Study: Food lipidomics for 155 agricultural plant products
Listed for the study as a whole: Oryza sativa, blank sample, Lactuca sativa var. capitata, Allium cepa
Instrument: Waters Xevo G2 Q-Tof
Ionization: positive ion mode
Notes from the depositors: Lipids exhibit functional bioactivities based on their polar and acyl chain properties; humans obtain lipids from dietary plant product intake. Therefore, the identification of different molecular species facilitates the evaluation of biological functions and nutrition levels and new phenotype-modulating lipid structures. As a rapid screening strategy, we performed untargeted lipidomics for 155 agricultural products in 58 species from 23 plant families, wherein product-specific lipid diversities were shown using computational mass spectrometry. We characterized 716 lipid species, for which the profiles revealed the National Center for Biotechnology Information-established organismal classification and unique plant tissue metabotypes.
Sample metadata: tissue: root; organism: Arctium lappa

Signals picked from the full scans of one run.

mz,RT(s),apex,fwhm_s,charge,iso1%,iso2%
169.134,737,5.2e2,4,-,-,-
198.165,737,4.7e2,2,-,-,-
691.528,737,4.1e2,1,1,38,-
156.139,738,4.6e2,1,-,-,-
125.103,738,7.7e2,2,-,-,-
716.508,738,3.3e2,2,-,-,-
409.373,739,2.9e2,2,-,-,-
695.479,739,3.7e2,3,-,-,-
688.490,739,2.8e2,2,-,-,-
149.024,740,7.4e2,8,-,-,-
167.032,740,4.6e2,2,-,-,-
392.296,740,3.3e2,3,-,-,-
171.150,740,4.1e2,2,-,-,-
155.119,740,3.3e2,1,-,-,-
279.162,741,3.0e2,3,-,-,-
487.302,741,3.0e2,2,-,-,-
696.453,741,2.9e2,2,-,-,-
128.106,741,2.9e2,4,-,-,-
715.500,742,2.9e2,1,-,-,-
114.091,742,2.8e2,1,-,-,-
170.133,742,7.4e2,2,-,-,-
156.116,742,2.9e2,1,-,-,-
688.488,742,2.8e2,2,-,-,-
338.341,742,2.7e2,5,-,-,-
147.937,742,6.5e2,2,-,-,-
111.091,742,3.3e2,4,-,-,-
690.498,743,9.3e2,4,-,-,-
171.144,743,4.7e2,1,-,-,-
183.148,743,3.8e2,4,-,-,-
155.111,743,3.0e2,2,-,-,-
147.927,743,7.4e2,2,-,-,-
695.459,743,4.9e2,3,-,-,-
241.205,743,3.4e2,2,-,-,-
241.200,743,2.9e2,4,-,-,-
871.565,744,5.4e2,2,-,-,-
691.525,744,4.1e2,2,-,-,-
279.159,744,4.5e2,4,-,-,-
118.086,744,3.0e2,3,-,-,-
125.107,744,2.9e2,2,-,-,-
715.505,744,4.0e2,3,-,-,-
871.577,744,3.7e2,2,-,-,-
392.297,744,3.0e2,4,-,-,-
716.519,745,3.8e2,2,-,-,-
712.493,745,6.0e2,6,-,-,-
693.435,745,4.2e2,1,-,-,-
155.117,746,3.0e2,2,-,-,-
207.160,746,3.5e2,2,-,-,-
129.105,746,2.8e2,4,-,-,-
691.507,746,3.8e2,4,-,-,-
129.103,747,5.0e2,4,-,-,-
714.502,747,9.4e2,3,-,-,-
392.285,747,4.9e2,3,-,-,-
241.200,747,3.0e2,2,-,-,-
129.097,747,3.9e2,2,-,-,-
158.152,748,7.0e2,2,-,-,-
719.458,748,4.7e2,3,-,-,-
695.448,748,4.5e2,3,-,-,-
199.166,748,2.9e2,2,-,-,-
719.444,748,2.8e2,2,-,-,-
712.479,748,6.6e2,2,-,-,-
111.092,748,3.4e2,2,-,-,-
715.515,749,4.0e2,5,-,-,-
149.023,749,8.0e2,6,-,-,-
691.516,749,4.2e2,3,-,-,-
241.211,749,3.2e2,2,-,-,-
188.959,749,8.9e2,18,-,-,-
169.135,749,7.5e2,5,-,-,-
688.499,749,5.7e2,2,-,-,-
392.292,750,3.0e2,2,-,-,-
129.102,750,3.7e2,7,-,-,-
717.444,750,3.2e2,2,-,-,-
125.110,750,2.9e2,6,-,-,-
715.501,751,4.2e2,2,-,-,-
427.374,751,3.2e2,3,-,-,-
207.163,752,3.5e2,5,-,-,-
139.123,752,3.5e2,7,-,-,-
279.163,752,3.0e2,1,-,-,-
695.461,753,5.0e2,6,-,-,-
167.034,753,5.0e2,3,-,-,-
183.148,753,4.6e2,2,-,-,-
129.106,753,2.9e2,3,-,-,-
392.290,753,4.4e2,2,-,-,-
450.361,753,3.7e2,2,-,-,-
716.527,754,4.0e2,4,-,-,-
695.448,754,3.7e2,3,-,-,-
131.029,754,3.4e2,2,-,-,-
714.490,755,8.1e2,4,-,-,-
279.159,755,4.6e2,2,-,-,-
151.123,755,3.7e2,2,-,-,-
691.508,755,3.4e2,1,-,-,-
149.023,756,7.2e2,2,1,10,-
716.514,756,3.6e2,4,-,-,-
715.505,756,3.9e2,2,-,-,-
207.156,756,3.7e2,3,-,-,-
183.153,756,5.1e2,1,-,-,-
696.472,756,3.1e2,1,-,-,-
712.486,757,7.0e2,5,-,-,-
711.461,757,5.6e2,1,-,-,-
697.472,757,4.9e2,1,-,-,-
151.127,757,3.0e2,1,-,-,-
716.541,757,2.8e2,4,-,-,-
149.026,758,8.1e2,3,-,-,-
695.446,758,5.0e2,2,-,-,-
183.150,758,2.8e2,2,-,-,-
719.461,759,4.2e2,2,-,-,-
118.087,759,4.2e2,3,-,-,-
129.098,759,3.7e2,2,-,-,-
691.515,759,5.2e2,1,-,-,-
156.118,759,2.9e2,2,-,-,-
717.436,759,2.7e2,3,-,-,-
169.135,759,6.4e2,2,-,-,-
171.145,760,3.6e2,2,-,-,-
695.466,760,5.8e2,5,-,-,-
575.498,760,3.5e2,3,-,-,-
391.286,761,9.4e2,2,-,-,-
691.486,761,3.4e2,2,-,-,-
188.956,761,6.0e2,2,-,-,-
129.103,761,5.0e2,3,-,-,-
199.162,762,4.8e2,2,-,-,-
338.341,762,3.5e2,2,-,-,-
692.514,762,3.4e2,2,-,-,-
715.520,762,5.1e2,2,-,-,-
716.541,762,3.4e2,2,-,-,-
575.508,763,4.0e2,5,-,-,-
118.089,763,3.7e2,2,-,-,-
183.145,763,2.8e2,5,-,-,-
125.108,763,6.0e2,2,-,-,-
719.461,763,3.7e2,3,-,-,-
151.123,763,2.8e2,2,-,-,-
719.472,763,3.7e2,4,-,-,-
391.291,764,7.5e2,1,-,-,-
188.960,764,8.1e2,4,-,-,-
716.520,765,5.3e2,7,-,-,-
169.132,765,4.5e2,2,-,-,-
149.025,765,4.4e2,4,-,-,-
697.480,765,4.2e2,4,-,-,-
696.468,765,2.8e2,2,-,-,-
717.447,766,3.3e2,3,-,-,-
673.476,766,2.8e2,3,-,-,-
575.502,767,6.8e2,2,-,-,-
171.149,767,5.4e2,2,-,-,-
692.513,767,3.2e2,3,-,-,-
688.491,767,5.9e2,4,-,-,-
689.489,767,4.3e2,2,-,-,-
695.452,767,4.0e2,2,-,-,-
130.051,767,3.3e2,2,-,-,-
149.022,767,7.8e2,1,-,-,-
716.506,767,5.9e2,2,-,-,-
129.104,767,3.3e2,6,-,-,-
241.203,768,5.7e2,1,-,-,-
118.085,768,4.2e2,4,-,-,-
688.470,769,4.3e2,3,-,-,-
1276.380,769,3.2e2,1,-,-,-
170.130,769,8.5e2,11,-,-,-
713.494,769,9.4e2,2,-,-,-
715.517,769,5.6e2,2,-,-,-
147.932,770,8.9e2,5,-,-,-
691.503,770,7.6e2,3,-,-,-
695.478,770,3.4e2,4,-,-,-
139.123,770,2.8e2,4,-,-,-
239.151,770,2.7e2,2,-,-,-
1275.709,770,3.5e2,2,-,-,-
718.534,770,2.7e2,5,-,-,-
391.289,771,3.7e2,2,-,-,-
199.169,771,3.5e2,1,-,-,-
710.458,771,2.9e2,2,-,-,-
715.508,771,8.6e2,2,1,48,-
691.491,771,6.3e2,2,-,-,-
118.089,771,3.0e2,4,-,-,-
575.496,772,5.8e2,4,1,36,-
691.505,772,5.4e2,2,-,-,-
688.484,772,5.2e2,3,-,-,-
575.513,772,5.1e2,2,-,-,-
599.507,772,3.9e2,1,-,-,-
188.958,772,7.0e2,7,-,-,-
207.161,772,3.3e2,4,-,-,-
1276.693,773,3.2e2,3,-,-,-
171.137,773,3.0e2,2,-,-,-
169.130,773,2.8e2,4,-,-,-
171.151,774,3.9e2,2,-,-,-
190.962,775,4.5e2,2,-,-,-
188.960,775,7.9e2,4,-,-,-
125.109,775,4.1e2,1,-,-,-
1275.363,775,3.0e2,3,-,-,-
1276.708,775,3.0e2,4,-,-,-
169.133,775,4.0e2,4,-,-,-
114.091,776,2.8e2,3,-,-,-
1276.033,776,6.8e2,2,-,-,-
716.519,776,2.9e2,5,-,-,-
692.510,777,3.8e2,2,-,-,-
715.509,777,3.3e2,2,-,-,-
713.484,777,2.8e2,2,-,-,-
129.103,777,3.3e2,4,-,-,-
128.111,777,3.0e2,3,-,-,-
188.964,777,7.4e2,3,-,-,-
200.062,777,4.3e2,6,-,-,-
1275.373,778,2.8e2,2,3,194,-
186.044,778,5.7e2,4,-,-,-
140.004,778,3.8e2,2,-,-,-
200.055,778,5.9e2,4,-,-,-
